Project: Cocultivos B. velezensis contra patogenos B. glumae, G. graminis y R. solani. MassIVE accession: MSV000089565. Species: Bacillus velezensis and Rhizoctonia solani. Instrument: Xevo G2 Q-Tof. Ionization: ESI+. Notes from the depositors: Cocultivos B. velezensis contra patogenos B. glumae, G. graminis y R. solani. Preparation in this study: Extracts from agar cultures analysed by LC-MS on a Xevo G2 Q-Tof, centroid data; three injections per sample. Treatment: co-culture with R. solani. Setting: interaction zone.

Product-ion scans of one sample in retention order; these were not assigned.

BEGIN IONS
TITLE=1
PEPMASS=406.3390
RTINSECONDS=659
390.0999 129
388.0967 118
365.1038 283
364.1039 999
361.3281 125
360.3325 122
354.0961 209
347.0675 184
334.0194 142
322.0081 110
321.0135 165
320.0080 423
310.3106 125
306.9966 518
277.9729 171
268.9784 154
267.9741 177
266.9796 875
264.9896 357
248.9651 427
235.0037 228
224.9690 482
223.0036 311
216.9917 175
209.9872 139
207.0015 108
185.0986 142
183.9926 490
165.9805 342
143.9773 266
141.9816 801
139.9762 416
122.0169 110
98.0093 220
92.9828 116
82.9999 110
END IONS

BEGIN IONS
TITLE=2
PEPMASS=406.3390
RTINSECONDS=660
404.0851 81
388.1106 464
366.1035 71
364.1019 619
361.3286 99
360.3286 169
333.0451 78
320.0020 483
308.9942 163
308.0019 198
306.9950 323
304.0037 101
292.0044 74
291.0035 218
288.9840 112
274.0165 98
267.9791 200
266.9749 467
264.9818 169
264.2760 191
248.9638 316
235.0024 290
224.9654 388
222.9985 85
192.9955 164
185.9914 137
183.9930 532
181.9748 71
180.9935 155
166.9826 69
165.9839 440
141.9828 999
125.9747 175
98.0091 305
93.0724 124
92.9884 98
END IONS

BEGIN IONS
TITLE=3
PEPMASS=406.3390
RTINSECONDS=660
390.1028 91
389.0925 85
388.1044 431
366.1051 132
365.1078 68
364.1059 612
360.3343 128
320.0053 313
307.9993 99
307.0030 354
291.0029 75
289.9894 95
277.9956 171
268.9770 108
266.9765 530
264.9862 167
251.9581 80
250.9639 135
249.9675 89
248.9681 352
235.0031 89
232.0032 81
224.9665 406
193.0725 62
187.9803 94
184.0777 88
183.9940 244
180.9930 109
166.9852 65
166.0699 61
165.9862 143
143.9779 102
142.9832 83
141.9818 999
122.0120 89
98.0048 69
END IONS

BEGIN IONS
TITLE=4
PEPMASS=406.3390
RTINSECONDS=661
389.1037 99
388.1112 284
365.1000 200
364.1055 657
361.3343 95
360.3351 170
354.9060 63
332.0492 63
320.0081 384
306.9956 357
303.9851 94
292.0084 72
291.9731 89
291.0013 132
277.9944 102
268.9851 62
267.9838 191
266.9759 882
264.9869 145
249.9669 74
248.9669 205
236.0115 88
235.0058 190
224.9647 403
223.0065 132
183.9922 553
182.9837 97
180.9904 61
165.9829 276
143.9772 142
142.9843 98
141.9823 999
122.0077 91
98.0099 261
91.0606 115
83.0008 97
END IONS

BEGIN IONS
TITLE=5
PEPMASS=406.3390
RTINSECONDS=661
390.1028 99
388.1096 309
366.1086 71
364.1058 585
360.3389 103
360.3225 84
334.0183 72
332.0279 68
320.0007 328
307.9971 220
306.9966 420
292.0006 120
291.0014 105
277.9916 129
268.9616 149
267.9776 97
266.9807 543
264.9875 153
248.9678 364
235.0048 329
224.9670 462
223.0056 186
216.9948 97
183.9914 337
182.9925 71
180.9935 76
167.9868 65
166.9801 67
165.9823 208
163.0497 71
142.9873 109
141.9806 999
122.0078 116
98.0187 72
98.0097 128
91.0593 175
END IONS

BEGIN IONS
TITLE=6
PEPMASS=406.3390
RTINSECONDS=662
388.1026 250
377.1869 57
364.1052 648
362.3368 60
360.3267 127
329.8937 64
320.0051 66
308.0024 192
305.9770 73
291.0126 68
290.9899 63
279.0040 108
277.9923 95
268.9756 111
267.9804 89
266.9796 625
266.1747 93
264.9922 60
248.9627 288
235.0052 213
224.9658 232
224.9525 66
224.0159 70
223.0002 90
206.9928 85
193.0016 65
192.9854 88
184.0802 125
183.9937 207
182.9893 66
180.9910 62
165.9816 130
141.9816 999
134.0090 58
122.0100 68
98.0074 238
END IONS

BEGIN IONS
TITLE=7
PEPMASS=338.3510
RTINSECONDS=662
297.2925 113
296.3320 99
265.0297 69
167.1469 52
149.1350 55
143.0550 85
139.1137 94
135.1191 219
125.0987 53
121.1062 281
114.0951 125
111.1188 79
111.0837 240
110.1006 72
109.1040 238
107.0881 493
105.0751 108
100.1151 99
100.0791 296
97.1039 789
97.0648 294
95.0896 722
93.0752 710
91.0597 216
83.0889 999
83.0503 222
82.0725 63
81.0730 539
80.0611 70
79.0569 496
77.0419 145
72.0848 113
71.0896 96
70.0750 83
69.0736 435
67.0582 346
END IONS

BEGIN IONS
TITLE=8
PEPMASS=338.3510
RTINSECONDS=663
296.3301 65
211.1505 69
207.0301 77
179.0960 61
149.1366 95
135.1220 116
125.1035 75
121.1094 140
121.0950 112
114.0977 75
111.1197 94
111.0841 355
110.1074 94
109.1063 357
108.0851 49
107.1051 57
107.0900 409
105.0760 56
100.0811 368
98.1035 53
97.1056 517
97.0676 285
96.0909 132
95.0889 722
93.0742 562
91.0575 198
86.0967 88
86.0651 88
83.0888 999
83.0531 160
81.0750 448
79.0581 236
77.0401 192
71.0886 122
69.0722 418
67.0567 127
END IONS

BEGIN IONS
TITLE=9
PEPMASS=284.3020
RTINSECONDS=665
284.3024 999
270.2793 204
268.2766 59
252.0060 59
250.9680 82
244.2795 61
244.2657 113
222.9420 104
209.2232 57
207.0177 54
198.9727 61
193.1456 61
167.0919 66
151.1283 82
150.0809 57
142.1637 54
138.9845 68
130.1246 177
129.0745 57
107.0815 57
106.0919 204
103.0930 68
102.0967 618
100.0810 156
97.0641 54
95.0915 127
92.0336 75
89.0875 131
88.0795 822
81.0714 188
79.0605 109
74.0624 120
74.0562 75
71.0517 66
70.0636 57
69.0748 111
END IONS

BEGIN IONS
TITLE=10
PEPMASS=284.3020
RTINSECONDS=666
284.3040 230
269.2712 39
250.9667 97
244.2709 38
242.2650 41
223.9372 42
197.0664 41
192.9821 38
181.0672 41
172.1709 38
166.1579 38
156.9664 60
156.9439 41
155.9840 126
139.9552 44
138.9597 41
135.1191 42
130.1352 51
121.1009 69
116.1128 86
109.1074 39
107.0525 53
106.0907 67
103.1064 38
103.0991 54
103.0923 86
102.0943 272
100.0855 42
95.0902 82
93.0751 64
88.0790 999
85.1030 39
83.0918 42
83.0853 75
81.0697 42
77.0421 73
END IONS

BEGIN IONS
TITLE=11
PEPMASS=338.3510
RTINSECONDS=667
265.0275 269
248.9970 192
188.0538 113
177.1714 279
139.1131 103
135.1196 182
125.1026 170
122.1111 172
121.1038 779
114.0914 162
113.0888 133
111.1156 119
111.0797 105
109.1031 155
108.0992 247
107.0888 564
105.0745 354
103.0566 109
100.0812 463
98.1071 121
97.1070 738
97.0681 524
95.0896 821
94.0768 101
93.0735 908
91.0557 808
86.0622 259
85.1057 144
84.0862 117
83.0884 677
83.0522 196
81.0733 999
79.0582 585
77.0406 243
69.0731 500
67.0568 144
END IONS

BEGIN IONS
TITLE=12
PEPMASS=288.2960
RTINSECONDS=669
288.2965 504
271.2946 78
270.9570 71
270.2798 151
269.2598 123
262.1655 48
259.7745 63
253.7199 50
250.9733 136
249.0046 115
222.9402 58
213.1306 63
205.0727 89
198.9216 61
192.9675 48
191.0996 93
183.9907 97
182.0136 50
172.0774 71
166.9811 58
156.9612 56
150.0905 48
144.9077 50
141.9730 52
109.0799 117
106.0902 765
102.0955 54
93.0481 54
88.0786 999
81.0731 63
71.0818 99
70.0661 128
END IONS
